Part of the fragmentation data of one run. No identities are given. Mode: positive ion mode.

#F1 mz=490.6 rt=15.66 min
mz: [484.3,482.2,472.6,471.8,468.9,457.9,445.2,439.1,430.9,426.5,400.3,387.1,382.6,377.4,284.3,282.3,266.8,210.9]
y: [100,20,20,20,74,24,14,36,15,21,56,8,66,11,12,29,64,32]

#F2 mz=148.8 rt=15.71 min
mz: [148.9,134.5,133.6,129.9,120.5,116.6,115.8,104.9,56.6]
y: [58,40,1,5,3,100,2,2,4]

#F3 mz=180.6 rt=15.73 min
mz: [180.9,166.8,165.9,163.6,162.7,161.6,152.7,148.5,144.8,138.7,134.7,124.9,123.0,119.8,106.9]
y: [35,12,62,11,100,19,12,49,61,11,7,10,25,3,15]

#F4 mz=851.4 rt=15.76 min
mz: [851.1,841.3,808.0,807.2,762.1,749.2,742.5,735.7,734.7,723.0,703.0,672.7,657.6,620.9,551.9,521.8,472.7,361.1]
y: [100,29,6,68,23,26,8,9,19,31,49,12,26,12,12,43,12,16]

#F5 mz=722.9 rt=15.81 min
mz: [723.0,704.9,704.1,690.1,688.9,683.1,679.3,678.1,677.1,665.1,633.6,610.4,558.0,525.0,503.1,460.9,450.4,396.0]
y: [100,56,31,74,17,40,28,15,29,31,14,25,13,23,25,49,22,46]

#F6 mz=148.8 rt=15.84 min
mz: [148.9,134.4,130.7,129.5,117.8,116.6,116.0,104.9,73.8]
y: [69,65,11,5,2,100,5,2,3]

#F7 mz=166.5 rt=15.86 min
mz: [166.6,152.5,151.5,148.7,141.0,138.6,134.6,133.4,122.7,120.9,119.7,106.7,104.6,80.6,67.7,54.5]
y: [17,100,23,10,6,4,37,3,5,4,4,3,5,3,1,3]

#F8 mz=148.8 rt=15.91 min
mz: [148.9,138.6,136.3,134.4,133.3,130.6,129.7,116.5,104.7,102.3,80.2]
y: [90,2,2,60,8,9,5,100,16,7,5]

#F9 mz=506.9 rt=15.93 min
mz: [506.9,501.1,488.9,484.9,484.0,458.9,454.4,443.0,434.1,422.8,419.7,394.2,390.6,389.4,359.8,355.1,319.8,283.8]
y: [31,31,30,20,61,75,57,97,46,31,99,33,33,30,46,38,100,32]

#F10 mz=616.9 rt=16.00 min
mz: [617.0,607.9,589.3,586.2,573.1,545.3,535.7,516.8,486.9,468.5,409.0,391.0,360.1]
y: [7,15,32,16,4,13,31,42,12,100,9,12,14]

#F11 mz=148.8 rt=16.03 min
mz: [148.8,138.4,137.5,134.6,134.0,130.6,129.8,120.7,116.5,115.6,106.8,105.2,101.6,68.6]
y: [18,1,2,28,15,3,4,3,100,3,1,2,3,2]

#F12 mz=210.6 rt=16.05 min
mz: [211.0,196.8,192.6,191.7,183.0,178.7,177.3,174.8,163.6,154.5,150.7,148.8,140.6,88.8,69.8]
y: [7,2,14,3,2,8,6,2,1,2,6,100,2,3,3]

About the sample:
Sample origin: Pseudomonas aeruginosa
Mass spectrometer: LCQ Advantage
Run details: strain: PA14; treatment: taurolithocholic acid (TLCA)
Title: Biofilm inhibitor taurolithocholic acid alters colony morphology, specialized metabolism, and virulence of Pseudomonas aeruginosa
Accession: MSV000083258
